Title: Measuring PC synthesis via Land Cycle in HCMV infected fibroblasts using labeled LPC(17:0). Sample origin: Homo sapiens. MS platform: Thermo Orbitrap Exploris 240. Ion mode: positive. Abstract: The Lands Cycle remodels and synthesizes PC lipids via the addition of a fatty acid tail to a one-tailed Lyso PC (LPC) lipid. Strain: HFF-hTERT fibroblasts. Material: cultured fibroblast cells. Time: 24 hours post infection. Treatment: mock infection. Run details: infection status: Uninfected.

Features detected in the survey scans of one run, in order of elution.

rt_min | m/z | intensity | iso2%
2.68 | 293.175 | 1.8e5 | -
2.69 | 834.240 | 2.2e5 | -
2.69 | 1286.147 | 1.5e5 | -
2.71 | 732.546 | 7.0e5 | -
2.71 | 468.332 | 2.8e5 | -
2.71 | 1243.230 | 2.8e5 | -
2.71 | 371.101 | 1.5e5 | -
2.71 | 209.117 | 1.3e5 | -
2.72 | 900.308 | 1.8e5 | -
2.73 | 709.017 | 2.7e5 | -
2.73 | 813.203 | 2.7e5 | -
2.75 | 235.169 | 3.6e5 | -
2.76 | 914.323 | 7.0e5 | -
2.76 | 833.239 | 6.1e5 | -
2.76 | 390.170 | 3.1e5 | -
2.76 | 1380.340 | 2.0e5 | -
2.77 | 1066.298 | 3.8e5 | -
2.77 | 787.032 | 2.2e5 | -
2.77 | 680.235 | 1.8e5 | -
2.77 | 454.352 | 1.4e5 | -
2.78 | 685.097 | 1.7e5 | -
2.78 | 270.243 | 1.6e5 | -
2.78 | 663.093 | 1.5e5 | -
2.78 | 996.256 | 1.2e5 | -
2.79 | 730.077 | 2.8e5 | -
2.81 | 617.092 | 2.4e5 | -
2.81 | 301.216 | 1.1e5 | -
2.82 | 404.207 | 1.2e5 | -
2.82 | 865.049 | 1.1e5 | -
2.83 | 625.237 | 1.6e5 | -
2.83 | 735.092 | 1.3e5 | -
2.84 | 699.255 | 1.5e5 | -
2.84 | 720.048 | 1.5e5 | -
2.84 | 1068.305 | 1.3e5 | -
2.85 | 791.592 | 2.0e5 | -
2.85 | 933.273 | 1.5e5 | -
2.85 | 817.221 | 1.3e5 | -
2.85 | 478.316 | 1.2e5 | -
2.85 | 287.201 | 8.2e4 | -
2.86 | 622.193 | 1.2e5 | -
2.86 | 789.031 | 1.1e5 | -
2.86 | 760.190 | 1.0e5 | -
2.86 | 221.117 | 9.6e4 | -
2.86 | 719.068 | 9.3e4 | -
2.87 | 645.149 | 1.0e5 | -
2.87 | 725.062 | 8.6e4 | -
2.88 | 779.001 | 8.0e4 | -
2.89 | 769.178 | 1.1e5 | -
2.89 | 856.281 | 8.3e4 | -
2.89 | 555.126 | 7.1e4 | -
2.90 | 790.588 | 3.2e5 | -
2.90 | 789.212 | 2.8e5 | -
2.90 | 484.269 | 1.3e5 | -
2.90 | 259.169 | 1.2e5 | -
2.90 | 442.337 | 1.1e5 | -
2.90 | 251.201 | 9.9e4 | -
2.90 | 851.158 | 9.0e4 | -
2.90 | 327.174 | 8.3e4 | -
2.90 | 391.173 | 7.3e4 | -
2.90 | 798.065 | 7.3e4 | -
2.91 | 452.103 | 1.1e5 | -
2.91 | 814.209 | 9.9e4 | -
2.92 | 794.168 | 1.1e5 | -
2.92 | 454.353 | 8.7e4 | -
2.93 | 332.331 | 4.5e5 | -
2.93 | 468.368 | 3.3e5 | -
2.93 | 871.300 | 2.6e5 | -
2.93 | 508.361 | 1.1e5 | -
2.93 | 916.330 | 1.1e5 | -
2.93 | 770.181 | 9.6e4 | -
2.93 | 1071.254 | 9.1e4 | -
2.93 | 449.121 | 8.7e4 | -
2.93 | 431.124 | 7.7e4 | -
2.93 | 828.250 | 6.9e4 | -
2.94 | 807.132 | 1.5e5 | -
2.94 | 1425.370 | 1.0e5 | -
2.94 | 838.193 | 7.2e4 | -
2.94 | 952.266 | 6.8e4 | -
2.94 | 783.020 | 6.7e4 | -
2.95 | 274.094 | 1.0e5 | -
2.95 | 299.062 | 8.4e4 | -
2.96 | 315.195 | 7.0e5 | -
2.96 | 870.297 | 4.5e5 | -
2.96 | 817.723 | 1.2e5 | -
2.96 | 1232.324 | 9.7e4 | -
2.96 | 279.232 | 9.2e4 | -
2.96 | 952.229 | 7.6e4 | -
2.96 | 884.594 | 7.5e4 | -
2.96 | 407.197 | 6.3e4 | -
2.97 | 200.201 | 4.9e5 | -
2.97 | 530.238 | 1.1e5 | -
2.97 | 996.256 | 9.4e4 | -
2.97 | 1258.339 | 8.0e4 | -
2.99 | 237.185 | 1.9e5 | -
3.00 | 423.048 | 8.0e4 | -
3.00 | 795.209 | 7.8e4 | -
3.04 | 223.064 | 7.9e4 | -
3.08 | 201.204 | 1.1e5 | -
3.08 | 268.264 | 8.2e4 | -
3.08 | 371.327 | 7.4e4 | -
